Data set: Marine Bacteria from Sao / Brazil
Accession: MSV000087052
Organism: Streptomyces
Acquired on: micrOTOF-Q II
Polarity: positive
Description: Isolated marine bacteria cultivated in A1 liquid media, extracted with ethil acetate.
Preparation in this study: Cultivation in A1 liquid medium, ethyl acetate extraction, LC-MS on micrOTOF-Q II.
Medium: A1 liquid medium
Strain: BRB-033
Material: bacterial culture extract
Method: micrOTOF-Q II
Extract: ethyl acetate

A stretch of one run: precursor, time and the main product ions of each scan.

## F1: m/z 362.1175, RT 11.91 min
m/z	Rel. Int.
95.082	17
98.091	19
105.061	22
107.056	14
116.053	28
121.063	19
125.071	40
126.083	13
159.074	12
273.178	74
274.156	18
275.162	31
284.055	13
291.195	68
292.183	15
293.207	29
307.193	18
309.201	34
314.118	82
315.101	13
316.120	12
320.193	15
327.205	17
328.145	17
343.109	17
345.180	100
346.176	32
360.225	47

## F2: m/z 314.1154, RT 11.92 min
m/z	Rel. Int.
91.049	60
95.082	35
103.049	86
107.042	48
120.071	100
121.077	33
125.072	66
126.088	55
137.062	38
184.088	35
236.144	35
256.147	81
267.105	42
270.088	43
273.122	44
274.160	38
277.214	34
279.215	59
281.192	39
282.087	36
283.105	78
284.108	66
285.083	65
296.167	60
297.130	34
297.214	77
298.125	64
312.131	42

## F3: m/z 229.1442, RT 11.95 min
m/z	Rel. Int.
94.058	14
96.064	8
105.065	6
107.048	100
108.056	10
109.097	5
116.065	5
121.072	40
122.081	46
123.086	26
229.143	5

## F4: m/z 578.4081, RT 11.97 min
m/z	Rel. Int.
163.036	13
253.108	17
277.117	15
285.175	13
303.175	13
310.117	17
314.165	14
319.109	14
328.154	17
332.146	17
335.092	16
336.093	12
337.130	12
344.121	16
358.159	15
359.115	13
366.113	18
373.111	21
378.104	15
403.110	19
406.157	14
442.303	18
444.096	19
544.354	24
559.360	12
560.380	13
561.135	18
576.386	100

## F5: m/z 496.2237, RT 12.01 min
m/z	Rel. Int.
291.122	2
297.100	2
303.105	2
317.138	2
318.131	2
330.139	3
333.212	2
345.171	1
347.187	2
377.178	2
420.166	9
425.122	1
426.232	2
434.177	2
435.180	2
437.203	2
448.157	2
462.177	2
465.166	3
466.176	24
467.172	8
479.209	2
480.176	4
481.196	2
493.397	7
494.244	4
494.397	3
496.220	100

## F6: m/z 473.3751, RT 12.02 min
m/z	Rel. Int.
105.062	3
106.066	2
118.105	2
131.071	3
277.215	3
291.144	3
293.055	2
295.220	2
298.044	4
313.074	4
324.134	3
344.067	2
368.124	3
369.181	2
370.159	2
396.305	2
411.154	2
412.164	3
414.130	2
414.335	3
421.173	2
430.192	2
437.338	3
455.355	18
456.355	6
457.256	3
471.190	13
473.375	100

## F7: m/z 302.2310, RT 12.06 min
m/z	Rel. Int.
88.068	11
91.053	12
93.062	6
97.017	5
105.071	10
106.083	52
111.077	6
118.077	5
140.056	5
146.097	5
269.166	6
283.131	10
284.221	100
285.093	10
285.219	11
286.198	6
300.098	12
302.228	41

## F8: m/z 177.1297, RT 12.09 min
m/z	Rel. Int.
90.949	10
91.050	100
92.052	38
105.069	44
106.056	14
109.095	54
115.056	54
116.057	28
121.064	45
128.065	47

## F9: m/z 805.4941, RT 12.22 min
m/z	Rel. Int.
107.085	6
349.207	8
350.207	6
367.226	100
368.233	51
369.233	12
385.232	11
386.227	5
403.242	50
404.248	28
428.310	8
467.166	4

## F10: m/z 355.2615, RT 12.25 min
m/z	Rel. Int.
94.058	22
95.080	34
103.051	21
105.065	100
122.073	22
128.049	19
130.061	28
137.068	21
144.045	18
264.072	24
267.115	26
269.090	22
273.130	38
279.058	24
290.102	29
291.105	24
302.149	21
309.041	18
310.086	33
311.092	22
315.204	21
328.182	19
335.140	33
336.107	19
337.151	48
337.253	37
339.124	40
353.125	39

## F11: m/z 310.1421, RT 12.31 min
m/z	Rel. Int.
91.045	8
93.065	4
94.029	7
99.079	5
105.071	7
111.036	6
112.040	100
113.048	6
116.059	6
117.072	4
122.016	4
131.097	6
135.054	7
137.058	4
140.032	21
149.024	5
149.975	4
151.056	17
152.050	4
159.112	5
179.041	4
207.084	5
272.171	5
291.201	6
293.221	7
294.171	5

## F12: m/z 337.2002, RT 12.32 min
m/z	Rel. Int.
91.045	33
95.011	42
97.081	32
101.000	33
101.064	43
120.078	100
121.023	33
124.011	32
127.030	55
151.103	35
158.064	64
159.105	33
267.070	30
278.111	38
278.195	34
287.315	32
292.153	38
293.002	51
293.089	71
293.212	44
300.156	31
304.128	32
316.143	33
319.280	49
320.103	33
320.264	32
322.127	31
335.198	44

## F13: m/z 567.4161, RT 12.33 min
m/z	Rel. Int.
111.051	24
115.096	24
195.091	24
281.129	42
284.117	24
298.160	24
299.099	29
305.173	35
317.131	31
335.218	25
337.196	31
341.128	25
343.122	24
345.132	24
346.044	28
352.159	29
371.218	24
402.167	24
403.131	38
439.179	26
449.129	28
456.186	34
529.372	27
532.250	27
537.196	33
548.231	44
551.196	25
565.224	100

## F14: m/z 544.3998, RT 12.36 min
m/z	Rel. Int.
98.091	48
120.040	78
268.083	53
279.169	54
279.241	35
292.114	35
303.128	51
310.076	40
312.064	52
316.090	70
321.088	39
382.314	39
385.114	37
394.127	38
405.123	35
406.256	39
407.270	47
408.121	43
424.135	42
472.225	43
483.174	47
502.219	45
524.155	47
525.263	41
527.238	42
529.173	41
529.352	100
542.322	81

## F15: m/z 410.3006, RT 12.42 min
m/z	Rel. Int.
95.074	4
105.064	7
111.053	4
136.069	4
137.068	4
251.039	5
277.108	3
280.110	5
304.127	6
305.169	3
321.085	5
328.141	6
333.146	4
337.209	6
349.113	6
350.125	4
354.109	4
364.151	43
365.154	7
368.195	3
373.197	4
376.149	5
377.110	5
380.250	4
391.192	4
394.281	5
408.282	11
410.302	100

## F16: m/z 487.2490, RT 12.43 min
m/z	Rel. Int.
98.091	32
108.073	37
111.037	42
153.117	34
269.094	33
277.217	56
295.119	34
297.119	44
306.093	35
315.137	32
330.148	50
334.092	37
340.178	100
346.145	68
349.131	43
352.148	50
357.165	41
373.262	43
374.167	99
397.190	41
418.148	33
428.152	41
441.143	43
455.054	45
459.250	34
468.246	48
472.125	35
485.268	66

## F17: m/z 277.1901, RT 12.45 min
m/z	Rel. Int.
91.054	23
95.075	16
98.058	19
99.029	24
104.051	100
105.034	38
106.074	19
113.034	19
115.063	20
116.044	16
117.051	33
120.045	20
121.041	20
123.109	17
126.029	18
130.056	36
131.081	24
132.087	39
140.046	20
144.078	18
145.078	47
147.049	44
203.135	22
218.110	18
259.101	23
259.174	36
260.145	21
275.060	21

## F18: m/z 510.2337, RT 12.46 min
m/z	Rel. Int.
91.052	8
97.026	7
109.101	13
267.156	21
268.161	13
277.208	30
278.230	6
279.107	12
279.234	17
293.216	7
295.228	24
297.225	6
325.116	8
327.094	12
349.240	7
358.069	6
373.170	7
395.177	8
448.196	6
458.287	7
462.188	12
465.152	8
480.188	52
492.204	8
494.244	8
495.196	7
508.325	10
510.237	100

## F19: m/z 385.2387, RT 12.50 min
m/z	Rel. Int.
103.050	40
105.070	67
111.081	22
112.088	27
117.071	33
131.082	32
138.000	23
151.044	26
156.051	22
174.083	22
261.044	24
277.197	23
283.202	51
286.086	22
312.156	26
313.213	34
327.165	43
328.192	32
331.195	40
333.211	31
351.150	22
367.105	34
367.236	88
368.116	39
368.213	54
369.147	24
370.202	100
383.201	30

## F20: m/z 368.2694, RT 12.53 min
m/z	Rel. Int.
98.073	40
105.070	54
120.044	97
146.024	35
157.043	33
249.078	33
255.076	65
258.109	40
264.146	33
276.098	93
277.216	34
287.028	39
292.100	37
300.094	52
307.125	64
321.115	44
324.043	36
325.124	61
329.156	38
331.099	65
332.237	34
333.177	42
334.250	56
347.108	36
348.098	46
349.191	70
365.654	35
366.210	100

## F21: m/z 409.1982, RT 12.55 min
m/z	Rel. Int.
105.070	7
284.098	4
295.245	5
299.152	34
300.163	6
315.182	100
316.189	23
319.240	8
330.205	26
331.188	5
337.245	25
338.250	8
351.154	8
354.277	44
355.271	15
372.287	9
373.266	6
392.242	6
407.215	8

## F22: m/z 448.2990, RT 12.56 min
m/z	Rel. Int.
105.065	28
268.051	22
270.153	36
303.134	21
309.037	23
310.133	34
312.135	77
314.104	44
315.128	19
323.147	22
329.182	32
334.101	20
334.224	21
337.247	49
352.111	24
356.260	27
358.116	24
361.138	22
375.175	19
382.704	21
412.280	65
413.270	31
416.156	22
428.196	25
430.289	66
446.306	31
446.716	21
448.299	100

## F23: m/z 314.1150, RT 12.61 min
m/z	Rel. Int.
91.045	48
93.067	51
94.061	45
95.082	61
96.051	44
97.024	53
100.037	52
105.073	96
107.071	51
109.040	48
111.078	42
113.058	35
119.080	64
122.089	48
140.042	34
145.883	39
146.028	45
151.068	39
163.062	43
262.171	49
269.003	41
277.211	45
278.076	38
281.174	61
286.120	35
294.126	46
295.112	35
312.168	100

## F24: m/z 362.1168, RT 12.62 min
m/z	Rel. Int.
95.079	4
105.055	4
116.046	30
117.051	5
125.067	25
144.054	9
146.024	8
162.053	7
269.095	9
291.196	10
314.114	100
315.115	18

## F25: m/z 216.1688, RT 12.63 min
m/z	Rel. Int.
76.059	6
91.053	30
92.045	89
95.080	74
97.064	31
98.057	38
99.058	27
103.051	53
105.047	27
107.052	30
109.129	19
112.073	30
115.050	32
116.131	13
118.063	29
120.040	100
121.038	35
121.099	80
128.066	34
130.066	34
132.120	30
133.128	13
134.094	15
136.028	23
137.126	35
179.101	15

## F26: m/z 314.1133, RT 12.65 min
m/z	Rel. Int.
91.047	21
97.060	21
105.068	20
107.052	100
113.051	21
116.047	59
117.071	24
126.063	29
129.067	24
134.060	25
135.087	25
138.045	25
150.092	25
156.108	20
171.054	22
173.087	23
177.073	21
210.070	29
253.133	22
267.024	25
272.092	30
277.222	72
278.165	25
281.170	86
295.060	21
296.110	21
297.152	35
299.017	25

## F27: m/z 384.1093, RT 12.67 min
m/z	Rel. Int.
95.077	22
103.045	17
105.071	18
115.049	12
116.052	12
117.089	49
120.048	10
123.084	12
124.077	15
132.037	10
255.085	43
260.093	12
300.140	17
300.290	13
301.136	13
313.905	13
321.154	21
324.193	11
331.204	13
336.099	19
338.126	17
349.212	12
352.138	19
353.138	11
363.203	11
367.262	100
368.256	12
382.181	37

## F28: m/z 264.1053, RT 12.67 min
m/z	Rel. Int.
100.027	47
106.034	51
107.036	57
107.118	19
108.049	24
116.039	44
121.073	100
122.064	59
126.036	63
128.052	56
129.054	56
143.068	90
152.961	57
180.127	36
192.119	53
221.102	77

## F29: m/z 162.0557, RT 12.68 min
m/z	Rel. Int.
105.069	100
120.050	16
130.084	17

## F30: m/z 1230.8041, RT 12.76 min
m/z	Rel. Int.
405.263	100
406.264	26
427.244	5
809.517	53
810.521	28
811.517	8
